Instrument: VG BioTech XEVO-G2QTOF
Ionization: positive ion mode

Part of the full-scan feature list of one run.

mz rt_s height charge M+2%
338.342 678 4.8e3 1 -
422.303 678 1.3e3 1 -
609.289 684 1.1e3 - -
607.292 684 1.6e4 1 -
645.248 684 1.2e3 1 -
606.284 684 2.2e3 - -
128.107 685 2.1e3 - -
609.297 685 1.1e3 - -
281.295 688 3.5e3 - -
429.241 690 3.3e3 1 -
391.284 690 4.8e3 1 6
149.023 690 2.1e3 1 -
721.487 693 1.7e3 - -
677.461 694 1.5e3 - -
677.450 694 1.2e3 - -
545.382 696 1.1e3 - -
633.436 696 1.5e3 - -
589.411 696 1.3e3 - -
765.512 696 1.5e3 - -
501.356 696 1.2e3 1 -
677.461 697 1.2e3 - -
224.165 711 1.8e3 - -
339.345 714 4.2e3 - -
338.342 714 1.7e4 - -
224.165 725 1.6e3 - -
224.166 726 1.4e3 - -
465.335 727 2.2e3 - -
224.167 727 1.4e3 - -
224.165 736 1.6e3 - -
224.168 741 1.3e3 - -
224.165 744 1.6e3 - -
85.076 745 1.3e3 - -
557.097 747 1.3e3 - -
224.165 750 1.7e3 - -
224.162 753 1.4e3 - -
144.981 754 1.9e3 - -
153.138 755 1.1e3 - -
102.127 755 2.2e3 - -
224.164 756 2.7e3 - -
224.164 760 1.7e3 - -
128.107 762 2.5e3 - -
365.105 766 4.1e3 1 -
251.140 766 2.4e3 - -
284.913 766 1.3e3 1 -
184.985 766 6.4e4 1 43
151.035 766 7.8e3 1 12
142.122 766 6.9e3 1 -
182.962 766 3.6e3 - -
110.008 766 1.7e3 - -
354.933 766 1.7e3 - -
131.533 766 1.6e3 - -
178.991 766 1.4e3 - -
441.113 766 1.3e3 - -
152.036 766 1.2e3 - -
433.151 766 1.1e3 - -
381.079 767 1.9e4 1 7
140.995 767 1.8e4 - -
139.987 767 1.6e4 - -
143.958 767 8.0e3 - -
142.990 767 7.2e3 - -
90.506 767 7.0e3 - -
223.988 767 6.6e3 - -
141.983 767 6.3e3 - -
365.109 767 4.2e3 - -
188.979 767 3.9e3 - -
106.086 767 3.9e3 - -
145.954 767 3.7e3 - -
91.504 767 2.9e3 - -
176.091 767 2.9e3 - -
94.045 767 2.3e3 - -
365.094 767 1.7e3 - -
160.097 767 2.8e3 1 -
445.049 767 2.0e3 - -
224.990 767 1.3e3 - -
163.039 767 1.5e3 - -
141.959 767 1.1e3 - -
112.018 768 2.2e4 - -
139.988 768 1.2e4 - -
140.995 768 9.0e3 - -
130.050 768 1.4e3 - -
142.990 768 3.4e3 - -
182.985 768 1.9e3 - -
131.533 768 1.6e3 - -
187.983 768 1.5e3 - -
291.889 768 1.4e3 - -
111.020 768 5.0e4 - -
111.521 768 5.9e3 - -
112.519 768 3.5e3 - -
113.017 768 3.2e3 - -
145.954 768 1.9e3 - -
90.506 768 8.3e3 - -
91.504 768 3.9e3 - -
223.987 768 2.4e3 - -
195.993 768 1.5e3 - -
115.964 768 1.5e3 - -
156.990 768 2.6e3 - -
156.989 770 1.7e3 - -
165.983 773 1.1e3 - -
126.972 773 1.3e3 - -
172.957 774 1.3e3 - -
241.884 777 2.1e3 - -
282.911 777 1.5e3 1 20
154.990 778 2.4e3 - -
110.020 781 4.9e3 - -
182.985 781 4.1e3 - -
89.506 782 1.6e3 - -
169.976 782 1.3e3 - -
171.993 782 1.2e3 - -
113.963 783 2.5e3 - -
171.993 785 1.2e3 - -
130.966 790 3.2e3 - -
158.961 792 6.5e3 - -
186.956 794 1.8e3 - -
128.950 799 1.6e3 - -
118.942 839 2.0e3 - -
186.956 882 1.2e3 1 -
186.956 896 1.2e3 - -
